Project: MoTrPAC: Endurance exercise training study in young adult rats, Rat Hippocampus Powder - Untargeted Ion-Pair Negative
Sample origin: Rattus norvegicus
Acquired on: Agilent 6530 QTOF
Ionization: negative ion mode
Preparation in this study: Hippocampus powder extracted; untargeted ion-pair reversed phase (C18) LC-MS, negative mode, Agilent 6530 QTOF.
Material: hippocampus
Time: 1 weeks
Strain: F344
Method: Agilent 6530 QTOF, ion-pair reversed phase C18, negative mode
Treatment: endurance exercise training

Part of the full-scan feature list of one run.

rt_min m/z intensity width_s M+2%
2.18 618.217 9.6e2 5 -
2.20 124.008 1.4e3 6 -
2.20 688.181 1.3e3 7 -
2.20 215.065 1.1e3 17 -
2.22 459.122 1.3e3 7 -
2.22 612.197 1.2e3 8 -
2.22 250.951 1.2e3 9 -
2.22 618.123 9.6e2 8 -
2.23 99.926 1.6e3 55 -
2.23 628.041 1.2e3 22 -
2.25 130.944 2.6e3 33 -
2.25 550.055 1.1e3 11 -
2.27 470.055 1.4e3 26 -
2.28 463.014 1.0e3 4 -
2.28 528.070 9.6e2 11 -
2.30 424.137 2.5e3 4 -
2.30 610.059 1.3e3 14 -
2.32 617.116 1.9e3 18 -
2.32 619.116 1.0e3 14 -
2.32 781.115 9.7e2 17 -
2.32 670.215 9.4e2 10 -
2.33 565.183 2.2e3 7 -
2.33 605.158 2.0e3 13 -
2.33 377.122 1.3e3 10 -
2.33 590.062 1.2e3 11 -
2.33 665.157 1.1e3 9 -
2.33 547.148 1.1e3 18 -
2.33 465.147 1.0e3 5 -
2.35 512.227 3.5e3 8 -
2.35 518.246 3.4e3 9 -
2.35 359.151 3.2e3 9 -
2.35 365.169 2.6e3 9 -
2.35 714.247 2.5e3 8 -
2.35 447.173 2.4e3 10 -
2.35 583.299 2.2e3 6 -
2.35 564.182 2.2e3 9 -
2.35 289.185 2.2e3 8 -
2.35 567.190 2.0e3 8 -
2.35 612.203 1.9e3 9 -
2.35 576.161 1.5e3 5 -
2.35 117.929 1.5e3 18 -
2.35 546.041 1.5e3 30 -
2.35 618.223 1.3e3 9 -
2.35 588.110 1.2e3 8 -
2.35 535.109 1.2e3 8 -
2.35 765.278 1.2e3 7 -
2.35 707.131 1.2e3 13 -
2.35 682.255 1.1e3 10 -
2.35 747.304 1.1e3 7 -
2.35 676.233 1.1e3 19 -
2.35 532.196 1.0e3 6 -
2.35 594.130 9.7e2 5 -
2.37 430.224 3.9e3 7 -
2.37 478.143 3.4e3 12 -
2.37 558.164 3.2e3 8 -
2.37 441.153 3.2e3 9 -
2.37 589.320 3.1e3 7 -
2.37 523.157 2.9e3 14 -
2.37 696.275 2.8e3 7 -
2.37 594.229 2.2e3 11 -
2.37 555.235 2.0e3 7 -
2.37 647.172 1.9e3 12 -
2.37 442.263 1.8e3 6 -
2.37 623.133 1.8e3 21 -
2.37 448.195 1.8e3 6 -
2.37 600.251 1.7e3 12 -
2.37 595.339 1.6e3 5 -
2.37 716.244 1.6e3 6 -
2.37 770.191 1.5e3 7 -
2.37 849.350 1.5e3 4 -
2.37 524.265 1.4e3 6 -
2.37 683.125 1.3e3 8 -
2.37 878.254 1.2e3 10 -
2.37 659.130 1.2e3 15 -
2.37 325.984 1.2e3 10 -
2.37 536.220 1.2e3 5 -
2.37 852.192 1.2e3 14 -
2.37 517.139 1.2e3 14 -
2.37 454.216 1.1e3 4 -
2.37 827.217 1.1e3 7 -
2.37 607.292 1.1e3 5 -
2.37 688.189 1.1e3 4 -
2.37 708.311 1.0e3 4 -
2.38 625.201 3.6e3 10 -
2.38 702.293 2.7e3 6 -
2.38 530.200 2.4e3 8 -
2.38 671.322 2.2e3 5 -
2.38 665.303 2.1e3 7 -
2.38 541.130 2.0e3 12 72
2.38 212.091 1.9e3 21 -
2.38 490.099 1.9e3 11 -
2.38 701.094 1.9e3 12 -
2.38 130.088 1.8e3 11 -
2.38 459.126 1.8e3 12 -
2.38 720.268 1.7e3 7 -
2.38 662.188 1.6e3 9 -
2.38 796.250 1.6e3 7 -
2.38 649.193 1.6e3 8 -
2.38 855.368 1.5e3 7 -
2.38 543.198 1.5e3 8 -
